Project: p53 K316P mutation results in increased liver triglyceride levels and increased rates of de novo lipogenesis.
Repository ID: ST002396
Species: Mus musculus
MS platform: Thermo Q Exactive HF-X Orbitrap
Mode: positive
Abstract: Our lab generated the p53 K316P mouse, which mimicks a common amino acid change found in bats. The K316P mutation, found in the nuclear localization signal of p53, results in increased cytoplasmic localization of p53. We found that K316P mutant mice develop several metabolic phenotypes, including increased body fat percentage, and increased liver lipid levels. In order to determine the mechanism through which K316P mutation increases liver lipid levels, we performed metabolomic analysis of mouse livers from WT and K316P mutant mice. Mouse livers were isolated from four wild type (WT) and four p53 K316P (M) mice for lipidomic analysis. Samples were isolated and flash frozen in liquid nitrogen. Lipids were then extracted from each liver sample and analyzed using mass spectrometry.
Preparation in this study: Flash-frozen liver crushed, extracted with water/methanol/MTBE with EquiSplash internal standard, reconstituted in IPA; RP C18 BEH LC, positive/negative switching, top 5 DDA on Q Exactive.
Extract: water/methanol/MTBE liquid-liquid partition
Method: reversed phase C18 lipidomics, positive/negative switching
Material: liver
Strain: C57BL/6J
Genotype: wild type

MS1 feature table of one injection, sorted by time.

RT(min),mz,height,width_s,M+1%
9.56,778.5370,2.2e7,8,53
9.56,714.5063,1.9e7,10,46
9.56,574.4910,6.3e6,9,-
9.56,627.5322,4.8e6,6,-
9.58,1596.1017,2.5e7,5,116
9.58,1551.0202,2.2e7,5,-
9.58,1504.0391,1.6e7,5,82
9.58,652.5363,1.4e7,6,-
9.58,1478.0225,1.3e7,5,-
9.58,1539.1199,8.1e6,8,-
9.58,243.2874,4.5e6,6,-
9.60,354.2788,1.5e7,6,-
9.60,282.2788,9.2e6,5,-
9.60,385.2733,6.7e6,6,-
9.62,1488.1017,1.6e7,5,-
9.62,1496.0689,8.8e6,9,85
9.64,787.5827,6.2e6,5,-
9.66,1580.0702,2.2e7,9,90
9.71,1598.1168,2.6e7,8,89
9.71,793.5461,1.3e7,8,-
9.73,804.5524,2.6e7,17,58
9.73,830.5651,1.1e7,5,-
9.73,1468.0949,7.3e6,5,-
9.75,652.5370,2.0e7,5,-
9.75,816.5534,1.9e7,5,-
9.75,1643.1823,1.0e7,6,-
9.79,1538.1148,1.1e7,9,95
9.81,1578.1488,3.0e7,8,122
9.81,218.6797,1.4e7,11,-
9.81,758.1851,1.4e7,6,-
9.81,496.3397,9.3e6,10,-
9.81,757.5591,5.1e6,13,-
9.83,1774.1226,1.2e7,5,-
9.83,753.1899,4.8e6,9,-
9.86,341.3050,7.3e6,16,-
9.86,502.3291,5.2e6,10,-
9.90,1653.0959,2.3e7,8,76
9.90,313.2735,9.6e6,6,-
9.92,339.2893,1.7e7,6,-
9.92,330.2790,1.6e7,8,-
9.92,1531.0578,1.3e7,9,-
9.92,762.5040,1.1e7,8,-
9.92,1504.0363,7.5e6,6,-
9.92,1489.0502,7.3e6,9,-
9.94,1574.1148,2.7e7,6,98
9.94,1576.1412,2.4e7,7,-
9.94,1549.1049,2.1e7,7,-
9.94,788.5201,1.8e7,7,51
9.94,682.5618,1.6e7,6,-
9.94,1558.0790,1.3e7,6,73
9.94,1603.0791,1.2e7,6,82
9.94,1515.0595,1.1e7,7,-
9.94,1563.1182,7.1e6,13,-
9.94,1557.0741,6.3e6,5,-
9.94,520.5090,5.9e6,5,-
9.96,1616.1645,1.8e7,5,92
9.96,832.5845,1.7e7,16,-
9.96,615.4982,1.4e7,6,-
9.96,1630.0928,1.1e7,9,-
9.96,863.5640,7.0e6,5,-
9.96,1529.1399,6.7e6,6,-
9.96,597.4874,3.8e6,11,-
9.98,1579.0707,1.8e7,6,-
9.98,1590.1498,1.6e7,9,100
9.98,771.5730,5.2e6,6,-
9.98,1643.1849,4.2e6,5,-
9.98,804.5525,4.1e6,11,-
9.98,846.6007,3.9e6,14,-
10.00,607.5083,1.1e7,6,48
10.00,822.5401,4.2e6,10,-
10.02,637.5189,2.8e7,8,37
10.02,1456.0369,2.8e7,8,83
10.02,1474.0850,2.4e7,9,88
10.02,1464.0425,2.3e7,6,95
10.02,1511.1775,8.4e6,6,-
10.02,1562.1146,8.1e6,13,-
10.04,774.5434,2.3e7,9,68
10.04,1504.1318,2.1e7,8,96
10.04,1490.0554,1.4e7,10,139
10.04,1494.0557,1.3e7,6,92
10.04,752.6072,1.3e7,6,-
10.04,385.2735,7.2e6,9,-
10.04,1455.0240,3.9e6,5,-
10.06,271.3124,1.8e7,6,-
10.06,337.2736,1.8e7,8,28
10.06,306.2790,1.2e7,8,-
10.06,1520.0654,7.7e6,8,90
10.06,495.5267,5.3e6,6,-
10.06,633.5255,4.7e6,11,-
10.06,531.5476,4.7e6,5,-
10.09,1530.1546,3.1e7,8,89
10.09,665.5136,2.3e7,6,41
10.09,1512.0941,2.3e7,6,84
10.09,1554.0665,2.2e7,9,110
10.09,1538.1075,2.0e7,5,96
10.09,738.5039,1.7e7,10,42
10.09,886.6310,1.4e7,6,53
10.09,730.5381,3.8e6,9,-
10.09,1091.7624,2.9e6,6,-
10.11,818.5676,1.1e7,8,59
10.11,1624.0826,4.5e6,11,140
10.13,1532.0626,2.5e7,5,-
10.13,1578.0708,1.2e7,5,-
10.13,1535.0881,9.3e6,8,-
10.13,1655.1086,8.2e6,5,-
10.13,1605.0918,7.6e6,5,-
10.13,649.5195,4.4e6,10,-
10.15,820.6205,3.0e7,8,60
10.15,1578.1806,2.2e7,5,102
10.15,889.5802,1.7e7,6,-
10.15,906.6058,1.6e7,6,-
10.17,1617.1681,2.4e7,10,-
10.17,1654.2146,7.0e6,8,82
10.19,742.5739,1.4e7,8,39
10.19,1690.1813,1.3e7,5,119
10.19,641.5495,1.1e7,8,34
10.19,1640.1632,8.0e6,11,113
10.19,1598.1139,6.3e6,9,62
10.19,789.5462,2.7e6,10,-
10.21,1626.1495,1.1e7,8,101
10.21,208.7747,5.2e6,6,-
10.23,1545.1672,1.7e7,6,-
10.23,218.6768,7.8e6,10,-
10.23,797.5082,4.2e6,10,-
10.25,711.5662,3.0e7,6,47
10.25,1616.1633,2.3e7,11,-
10.25,1588.1333,2.3e7,6,110
10.25,1497.0773,9.1e6,7,-
10.25,1090.7595,5.9e6,20,-
10.25,1657.1977,4.1e6,10,-
10.25,1614.1463,3.6e6,9,-
10.25,508.5821,3.0e6,6,-
10.28,1478.0589,3.1e7,4,82
10.28,361.2737,2.4e7,7,29
10.28,1474.0648,2.1e7,5,109
10.28,1492.0728,2.0e7,5,77
10.28,1584.1322,1.9e7,6,111
10.28,609.5239,1.8e7,7,41
10.28,364.2612,1.7e7,5,-
10.28,1504.0734,1.5e7,4,-
10.28,1466.0563,1.4e7,5,94
10.28,1522.0854,9.1e6,5,80
10.28,1500.0816,8.2e6,5,80
10.28,718.5723,7.9e6,8,-
10.28,788.5450,7.5e6,14,-
10.28,1537.0697,7.3e6,5,-
10.28,266.2842,7.1e6,5,-
10.28,484.2823,6.2e6,5,-
10.28,387.2892,5.6e6,8,-
10.28,1564.1383,5.3e6,10,84
10.28,639.5341,5.3e6,7,-
10.28,1490.0584,4.6e6,5,95
10.28,1507.0849,3.6e6,5,-
10.28,1454.8776,2.6e6,7,-
10.30,746.5115,1.7e7,7,48
10.30,863.6352,1.7e7,10,31
10.30,776.5587,1.6e7,10,50
10.30,872.5582,1.4e7,13,69
10.30,776.5206,8.8e6,8,37
10.30,1534.1169,8.8e6,5,-
10.30,1581.2026,4.6e6,5,-
10.30,390.2767,3.7e6,5,-
10.32,1342.9290,2.9e7,5,88
10.32,242.2841,2.6e7,29,19
10.32,680.4794,2.1e7,5,44
10.32,780.5531,1.7e7,8,-
10.32,439.2035,1.6e7,5,24
10.32,723.5111,1.6e7,5,-
10.32,858.5897,1.4e7,13,34
10.32,685.4363,1.4e7,5,-
10.32,327.0779,8.3e6,5,-
10.32,368.4254,7.6e6,9,-
10.32,838.5584,6.0e6,7,49
10.32,383.1406,6.0e6,5,-
10.32,780.6318,3.8e6,7,-
10.32,846.5961,2.1e6,5,-
10.34,337.2737,2.6e7,6,21
10.34,655.5664,1.5e7,5,-
10.34,667.5294,1.3e7,5,-
10.34,684.5555,1.1e7,4,-
10.34,1517.0694,8.8e6,5,-
10.34,547.4719,7.6e6,5,-
10.34,1091.7626,3.3e6,8,-
10.34,279.0932,2.2e6,6,-
10.36,1610.1102,2.2e7,5,-
10.36,1626.1476,2.1e7,5,68
10.36,1518.1478,1.2e7,9,-
10.36,573.4881,1.1e7,5,-
10.36,757.5526,9.2e6,9,-
10.36,1575.1141,8.3e6,4,-
10.36,1548.0892,7.8e6,6,68
10.36,1566.1512,6.6e6,9,69
10.36,311.2579,3.1e6,13,-
10.38,1612.1209,1.3e7,4,-
10.38,589.5190,7.2e6,14,-
10.40,218.6776,1.4e7,18,-
10.40,730.5393,1.0e7,14,55
10.42,816.6075,5.7e6,8,-
10.42,804.6600,3.9e6,7,-
10.42,202.7745,3.7e6,6,-
